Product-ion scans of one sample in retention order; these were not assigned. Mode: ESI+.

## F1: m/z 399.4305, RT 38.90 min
299.1649(100.0); 255.1889(65.2); 381.3484(27.8); 199.0759(15.1);
129.0031(14.9); 273.2906(13.2); 382.3857(11.0); 311.3657(7.2);
300.1355(5.3); 339.2389(4.7)

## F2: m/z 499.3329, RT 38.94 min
443.2707(100.0); 499.3331(14.9); 387.2080(13.5)

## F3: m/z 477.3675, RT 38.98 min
459.5195(100.0); 460.4618(39.6); 419.3831(18.0); 421.4067(17.8);
469.1917(17.4); 446.5294(10.4); 432.5027(7.9); 433.6840(6.2);
349.6533(6.1); 305.2932(6.1); 125.0856(5.9); 267.2703(5.7);
289.2342(5.1); 376.4345(4.7)

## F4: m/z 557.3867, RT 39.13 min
539.5565(100.0); 540.5666(59.6); 549.2306(36.6); 499.4175(12.1);
538.7353(10.2); 513.7788(9.3); 228.1456(7.1); 481.5864(6.8);
494.7068(6.5); 501.5521(6.5); 439.5266(6.1); 521.4462(5.7);
546.4219(5.7); 353.3600(5.0)

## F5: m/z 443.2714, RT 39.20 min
387.2906(100.0); 425.4971(12.3); 388.3479(10.9); 426.3502(6.0);
331.2762(4.1)

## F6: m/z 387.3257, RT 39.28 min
201.1173(100.0); 370.4416(44.0); 352.4018(28.2); 331.1679(20.8);
369.3903(13.2); 219.0933(12.6); 173.0933(10.6); 202.0964(7.9);
261.1664(4.8)

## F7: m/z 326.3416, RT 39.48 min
308.2854(100.0); 251.0656(54.5); 266.3291(30.8); 290.3214(20.1);
309.2546(17.3); 267.1357(9.8); 271.2839(8.4); 256.3029(7.6);
213.2613(7.3); 132.9294(6.1); 183.1794(5.6); 174.9454(5.4);
200.1159(5.3); 281.1923(5.0)

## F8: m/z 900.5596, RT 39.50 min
841.7879(100.0); 840.6761(61.8); 882.9723(43.2); 815.6922(40.1);
786.8687(34.8); 715.9077(28.9); 780.6332(27.4); 813.5104(26.3);
662.5971(22.8); 878.7050(22.7); 499.3720(18.8); 833.6009(18.7);
511.4453(17.4); 860.9137(15.1)

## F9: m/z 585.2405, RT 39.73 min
568.4409(100.0); 567.5550(48.5); 340.0128(22.3); 525.4211(12.7);
311.2779(10.6); 371.2553(7.5); 566.6168(7.4); 487.8650(7.2);
554.2268(7.1); 472.6539(7.0); 313.3691(7.0); 363.3111(5.8);
541.2725(5.5); 535.4363(4.8)

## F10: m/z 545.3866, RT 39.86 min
527.4848(100.0); 500.5389(42.0); 487.5963(27.6); 528.3480(22.0);
489.5246(16.2); 463.2976(11.6); 499.6671(11.0); 503.5059(10.6);
486.2485(10.2); 517.3987(10.1); 510.5111(8.2); 498.6788(7.6);
423.5068(7.3); 359.4147(7.1)

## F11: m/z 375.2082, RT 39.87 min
375.2080(100.0); 319.1455(72.3); 263.0831(16.5)

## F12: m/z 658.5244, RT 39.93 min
546.4711(100.0); 475.4677(57.2); 630.7418(10.6); 641.6464(8.0);
547.5184(4.9)

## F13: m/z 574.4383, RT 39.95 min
518.6052(100.0); 556.6483(99.5); 557.4854(73.9); 487.4373(71.7);
555.6302(34.3); 539.3988(33.7); 517.5632(29.6); 339.3977(27.7);
399.3750(25.6); 427.3638(24.4); 515.6212(23.5); 558.3640(21.3);
565.6624(21.1); 497.5147(18.1)

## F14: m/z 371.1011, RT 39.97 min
285.0095(100.0); 355.0700(70.5); 266.9988(32.0); 342.3725(14.6);
281.0508(9.0); 352.3569(7.4); 195.0361(7.3); 299.0623(5.5)

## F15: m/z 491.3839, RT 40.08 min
473.5252(100.0); 483.1319(24.1); 431.4124(21.8); 474.5197(19.3);
435.4196(10.8); 445.5023(10.7); 417.4050(10.4); 151.0848(8.8);
137.0618(8.4); 433.4510(8.2); 449.5336(7.0); 359.3448(6.8);
407.1153(6.3); 191.1414(5.7)

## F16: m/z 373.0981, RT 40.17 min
357.0670(100.0); 287.0065(54.1); 268.9962(19.2); 285.0094(10.6);
286.0090(10.0); 283.2616(6.7)

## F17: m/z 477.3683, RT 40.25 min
459.5056(100.0); 460.4949(51.7); 432.5122(28.6); 419.4526(25.9);
431.4749(11.5); 417.2715(10.8); 468.9859(9.8); 351.4204(9.8);
406.2637(9.6); 393.2783(8.7); 421.5129(8.2); 102.1282(7.1);
345.3906(7.0); 434.4565(5.9)

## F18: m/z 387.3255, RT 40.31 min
201.0860(100.0); 173.1377(15.1); 219.1539(10.8); 369.4352(10.6);
243.1804(4.9); 202.1144(4.2)

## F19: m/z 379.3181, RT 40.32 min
379.3203(100.0); 123.1171(7.1); 109.1017(6.1); 95.0851(5.4);
111.1168(3.7); 151.1476(3.2); 137.1334(3.1); 113.0589(2.8);
169.1224(2.6); 151.1139(2.2); 269.2278(2.2); 116.0730(2.0);
142.8685(2.0)

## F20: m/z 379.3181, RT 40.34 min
361.3626(100.0); 343.3731(15.6); 123.0772(14.9); 319.2593(14.3);
109.0590(11.9); 362.3073(10.6); 295.2625(9.7); 211.1523(9.2);
323.2889(8.4); 179.1819(7.7); 151.1837(6.4); 225.2397(6.0);
320.3159(5.9); 207.0922(5.1)

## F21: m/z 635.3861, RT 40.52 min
457.2498(100.0); 401.1870(97.1); 579.3220(28.7); 523.2609(20.5);
345.1248(17.4); 635.3857(10.0); 429.2188(8.8); 373.1569(5.2)

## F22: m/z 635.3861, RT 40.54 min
579.3751(100.0); 457.2505(28.2); 513.3317(10.9); 523.3535(5.2)

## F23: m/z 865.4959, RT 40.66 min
509.3127(100.0); 463.3199(32.6); 806.8608(9.4); 780.6915(6.2);
510.3812(5.5); 527.3675(4.5)

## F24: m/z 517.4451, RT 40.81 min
405.3846(100.0); 363.3635(15.2); 502.4846(11.5); 445.4911(5.5)

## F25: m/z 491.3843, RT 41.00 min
474.4588(100.0); 482.9708(94.2); 435.2936(75.3); 434.3926(61.7);
378.3101(46.8); 455.4658(40.4); 337.2914(37.8); 410.1961(35.5);
369.3617(33.9); 347.3610(29.0); 331.3572(28.2); 319.1714(25.2);
383.2505(23.6); 413.3922(23.5)

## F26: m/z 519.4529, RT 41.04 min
407.3726(100.0); 406.3660(58.6); 501.5200(22.1); 504.5653(18.5);
405.4713(10.3); 434.0199(4.6)

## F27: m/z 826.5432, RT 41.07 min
739.5779(100.0); 808.6683(36.2); 766.6788(29.9); 184.0748(27.8);
782.5362(15.3); 444.6569(15.2); 686.0729(14.9); 767.5553(12.3);
722.6379(11.7); 641.7628(11.1); 594.3798(8.1); 627.5344(7.9);
709.4706(7.8); 790.4756(7.6)

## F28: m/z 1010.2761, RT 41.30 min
636.3473(100.0); 654.3207(81.2); 340.0891(13.4); 993.4803(10.7);
925.7285(7.3)

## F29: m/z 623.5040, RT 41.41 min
605.5332(100.0); 313.3741(90.1); 500.5582(55.2); 606.5607(43.0);
339.3517(32.9); 563.4767(26.4); 567.4553(23.9); 171.0908(22.4);
367.3707(22.3); 155.0523(21.4); 349.3777(20.6); 549.4403(19.2);
565.5706(18.3); 199.1043(18.2)

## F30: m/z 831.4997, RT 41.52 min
283.0114(100.0); 549.6499(34.8); 571.5826(18.9); 772.3298(16.4);
646.7028(7.9); 813.7242(7.5); 746.8284(7.4); 773.8188(4.2);
589.6674(4.2)

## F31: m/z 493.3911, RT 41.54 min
433.4240(100.0); 349.3829(96.3); 476.5149(63.5); 434.4493(42.1);
457.3159(35.4); 271.2616(34.1); 435.3458(33.8); 375.4516(30.8);
474.9611(30.8); 223.2614(30.1); 449.3169(24.3); 484.5168(24.2);
436.1451(23.6); 481.2272(23.6)

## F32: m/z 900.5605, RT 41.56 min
882.6844(100.0); 841.7660(89.7); 815.5998(72.4); 715.8931(66.3);
864.8992(64.3); 883.7857(62.9); 842.7430(47.4); 780.7277(41.8);
813.6929(41.8); 840.7570(38.6); 519.2652(31.7); 588.4760(31.2);
691.4147(26.9); 787.6646(26.5)

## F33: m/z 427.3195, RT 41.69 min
269.2364(100.0); 307.3646(86.9); 409.4657(37.9); 217.1680(29.3);
287.2779(25.6); 315.2860(24.6); 381.4228(19.8); 129.0255(14.0);
295.2751(12.1); 189.1444(11.8); 410.2835(11.2); 185.1931(9.3);
111.0157(8.9); 369.3239(8.4)

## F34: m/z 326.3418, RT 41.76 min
251.1140(100.0); 308.2007(40.4); 127.0510(23.5); 132.1587(21.1);
309.3381(16.0); 282.2409(12.5); 183.1396(12.3); 174.8852(12.0);
266.9773(11.7); 290.2798(10.6); 268.1203(8.4); 266.0996(8.1);
179.0990(7.9); 126.1584(7.9)

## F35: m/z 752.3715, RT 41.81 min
665.5677(100.0); 693.5734(30.3); 735.5590(24.6); 734.8605(22.6);
569.6877(20.5); 184.0196(16.9); 337.1058(15.0); 727.3552(13.7);
717.2715(12.4); 624.4186(11.0); 392.4067(10.9); 667.4714(9.3);
666.8293(7.5); 692.6859(7.5)

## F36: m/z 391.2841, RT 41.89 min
148.9834(100.0); 279.1551(96.5); 113.0339(30.3); 166.9592(23.0);
261.0005(17.8); 71.0793(15.1); 373.4192(8.2)

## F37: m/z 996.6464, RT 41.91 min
978.8110(100.0); 492.5150(28.7); 939.9106(26.8); 834.8397(25.9);
510.5966(19.1); 950.4557(18.1); 672.5859(15.8); 922.7716(15.3);
965.4830(13.1); 880.2757(12.4); 854.2759(11.6); 911.5015(10.7);
936.3179(10.5); 969.2628(9.7)

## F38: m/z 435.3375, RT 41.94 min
417.4052(100.0); 291.1417(71.7); 277.2350(60.1); 141.1626(52.2);
290.1750(48.9); 127.0883(43.8); 377.4556(39.5); 128.0332(36.2);
85.0721(34.2); 276.1721(32.2); 275.3066(30.6); 142.1068(30.4);
309.2901(22.2); 294.2536(19.0)

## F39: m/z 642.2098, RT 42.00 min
593.2609(100.0); 371.1997(62.1); 355.1739(54.9); 445.2688(33.6);
624.7429(31.9); 625.6757(26.0); 623.7829(23.1); 223.2166(16.4);
607.2935(15.0); 582.4329(8.9); 483.7985(8.1); 224.1808(6.5);
519.4832(6.2); 579.5817(5.9)

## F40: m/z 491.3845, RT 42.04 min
473.4611(100.0); 431.4774(22.1); 474.4320(19.2); 446.4498(15.7);
408.8526(7.8); 433.4312(7.7); 417.3881(7.5); 445.5137(6.0);
406.2093(5.8); 459.3100(5.5); 137.9589(5.4); 323.2670(5.3);
327.2615(5.2); 309.3302(5.2)

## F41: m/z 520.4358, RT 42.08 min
503.5020(100.0); 502.5403(71.2); 462.4811(16.1); 460.5045(12.2);
457.5377(11.3); 484.8759(9.7); 485.5291(9.6); 472.3657(6.8);
402.4094(6.7); 491.0466(6.6); 320.2795(5.8); 392.7483(5.5);
309.2904(5.5); 249.2105(5.2)

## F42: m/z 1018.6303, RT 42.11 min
856.6989(100.0); 857.7117(26.4)

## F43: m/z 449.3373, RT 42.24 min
431.4234(100.0); 433.3990(15.0); 432.3823(11.5); 123.0848(11.0);
389.2088(10.8); 109.1011(10.3); 413.4408(8.0); 393.3481(7.2);
335.3617(7.1); 291.1733(6.9); 151.1687(5.4); 347.1581(4.7);
237.1978(4.6); 321.3558(4.5)

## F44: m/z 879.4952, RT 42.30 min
286.9048(100.0); 597.2627(10.6)

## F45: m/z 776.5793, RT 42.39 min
183.9921(100.0); 758.6524(35.0); 591.6146(30.7); 652.8709(7.3);
689.5182(4.6); 392.3944(4.6)

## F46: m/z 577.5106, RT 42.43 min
559.5660(100.0); 569.1259(69.5); 560.5873(51.4); 265.2838(49.2);
237.1946(33.2); 238.2585(32.5); 519.5037(30.3); 266.3126(28.7);
561.4841(24.7); 149.1067(18.2); 267.1413(15.9); 322.3696(14.8);
135.0567(13.3); 541.5807(12.8)

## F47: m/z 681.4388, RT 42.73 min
663.5665(100.0); 623.6545(56.8); 672.9570(32.8); 644.3166(19.8);
551.4565(17.5); 645.6849(16.5); 419.2086(15.7); 480.5113(14.6);
348.1538(14.5); 239.2277(14.5); 540.4830(14.3); 605.5621(13.7);
621.7748(13.6); 322.3322(13.2)

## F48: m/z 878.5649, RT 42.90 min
286.9372(100.0); 861.5858(10.4); 573.5177(8.7); 597.2852(7.4);
820.6890(5.9); 287.9488(5.0); 717.1385(5.0)

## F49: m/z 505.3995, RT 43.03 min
487.4875(100.0); 445.3754(28.5); 488.3992(19.9); 496.8582(14.7);
447.4718(11.0); 417.2012(8.8); 473.4815(8.5); 460.4857(7.1);
435.3459(6.9); 281.1065(6.8); 497.4680(5.8); 405.3636(5.5);
431.3899(5.3); 461.3839(5.3)

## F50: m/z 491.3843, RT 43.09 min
473.4788(100.0); 431.4663(32.6); 474.5359(22.8); 446.4272(22.7);
405.3478(8.5); 403.2062(8.0); 417.4357(7.8); 414.4712(6.3);
399.2914(5.9); 433.4931(5.2); 455.4018(5.1); 447.2264(4.5);
483.1068(4.4)

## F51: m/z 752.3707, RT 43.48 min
665.6524(100.0); 184.0693(89.8); 693.6860(59.9); 392.4428(45.8);
734.7015(28.0); 735.6631(20.1); 664.9028(17.6); 668.0665(15.7);
744.0330(14.5); 678.6616(13.3); 692.8296(12.8); 629.6014(12.5);
469.5565(11.0); 308.2719(9.7)

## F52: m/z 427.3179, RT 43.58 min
427.3185(100.0); 111.0437(13.6); 409.3492(8.8); 129.0544(7.8);
217.1220(7.0); 101.0591(5.5); 120.0504(4.5); 339.1858(4.3);
139.0211(3.6); 100.1120(3.5)

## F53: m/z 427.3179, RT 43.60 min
269.1939(100.0); 409.4734(57.0); 129.0722(24.9); 315.3244(24.1);
185.0691(22.1); 287.3083(16.2); 353.2166(13.8); 110.9817(9.9);
217.1726(8.4); 297.2967(7.8); 324.3752(7.6); 233.1723(7.0);
418.7497(6.6); 367.3833(6.1)

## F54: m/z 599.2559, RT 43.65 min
313.2457(100.0); 582.4060(19.6); 581.5426(18.4); 339.3082(12.0);
590.9246(6.7); 591.5612(4.8); 225.1919(4.1)

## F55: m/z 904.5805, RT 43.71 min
287.2433(100.0); 887.8342(63.3); 625.7375(53.5); 599.6099(37.5);
845.5588(27.8); 456.5204(16.3); 626.7123(16.1); 500.5585(15.6);
817.7347(13.8); 847.7402(13.7); 561.4391(13.7); 720.0082(12.2);
734.5472(12.1); 669.6926(10.9)

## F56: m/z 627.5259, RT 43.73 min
340.2775(100.0); 341.2835(67.9); 339.2765(45.7); 270.2875(8.6);
609.4815(5.8)

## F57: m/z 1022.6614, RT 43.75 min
1004.6368(100.0); 518.4798(38.1); 948.3443(21.5); 860.8188(21.3);
964.6134(20.5); 428.9579(17.4); 962.6547(16.5); 903.6237(15.1);
937.6224(14.8); 555.3158(13.7); 1005.4704(12.7); 710.2925(12.0);
938.5876(11.8); 986.7838(11.4)

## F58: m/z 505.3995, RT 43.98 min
487.5925(100.0); 488.4509(24.2); 496.8444(21.2); 445.4779(16.5);
447.5203(12.1); 469.5672(11.3); 446.4211(10.9); 486.9097(8.6);
477.5325(8.0); 219.2487(7.9); 417.3596(7.8); 459.4300(7.3);
431.3819(7.2); 497.4719(7.0)

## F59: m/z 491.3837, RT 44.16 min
473.4490(100.0); 446.3848(42.8); 433.4865(23.1); 431.5091(17.9);
417.3714(11.7); 474.4450(11.6); 455.4039(8.5); 403.3615(5.2);
435.2871(5.1); 432.8634(5.0); 123.1559(5.0); 415.2846(4.8);
309.2772(4.2); 483.0213(4.1)

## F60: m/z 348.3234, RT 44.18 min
330.3394(100.0); 331.9115(58.3); 313.2821(50.8); 292.2616(41.8);
338.8962(39.1); 279.3462(33.2); 237.1872(32.5); 285.0361(28.7);
340.3403(28.2); 84.0173(27.7); 245.2018(23.2); 176.1804(20.0);
143.0912(19.1); 169.0912(17.3)

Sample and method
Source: Homo sapiens
Mass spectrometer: LTQ Orbitrap Velos
Sample: time: 24 h; method: lipidomics LC-MS/MS, positive mode, HSS T3, LTQ Orbitrap Velos; treatment: icMERS-CoV infection; material: primary lung fibroblasts
Project: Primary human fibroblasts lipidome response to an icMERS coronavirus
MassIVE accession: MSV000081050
